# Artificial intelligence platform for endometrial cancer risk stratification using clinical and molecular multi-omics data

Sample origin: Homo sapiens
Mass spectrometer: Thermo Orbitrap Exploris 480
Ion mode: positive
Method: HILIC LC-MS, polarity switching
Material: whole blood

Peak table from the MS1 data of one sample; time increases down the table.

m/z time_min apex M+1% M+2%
292.971 6.09 1.4e6 - -
784.705 6.09 1.3e6 - -
912.701 6.09 1.3e6 66 44
1158.643 6.09 1.2e6 - -
207.977 6.09 1.2e6 - -
884.680 6.09 1.2e6 - -
326.030 6.09 1.1e6 - -
924.755 6.09 1.1e6 - -
1071.582 6.09 1.1e6 - -
1020.732 6.09 1.1e6 - -
1051.611 6.09 1.1e6 - -
316.920 6.09 1.0e6 - -
461.963 6.09 1.0e6 - -
837.691 6.09 9.6e5 - -
639.742 6.09 9.5e5 - -
835.193 6.09 8.9e5 64 -
951.781 6.09 8.2e5 - -
919.158 6.09 8.2e5 - -
716.749 6.09 7.5e5 - -
877.226 6.09 6.6e5 - -
1002.127 6.09 6.6e5 - -
976.205 6.09 6.3e5 - -
1010.679 6.09 6.3e5 - -
793.687 6.09 5.5e5 - -
84.971 6.09 5.2e5 - -
472.785 6.09 4.9e5 - -
735.720 6.10 2.1e6 - -
866.711 6.10 2.1e6 - -
653.776 6.10 1.7e6 - -
176.886 6.10 1.7e6 - -
613.841 6.10 1.4e6 - -
849.206 6.10 1.3e6 66 -
870.172 6.10 1.2e6 - -
501.831 6.10 1.2e6 - -
814.726 6.10 1.2e6 - -
815.727 6.10 1.0e6 70 -
1089.691 6.10 1.0e6 - -
949.783 6.10 1.0e6 - -
826.777 6.10 9.2e5 - -
797.760 6.10 8.3e5 - -
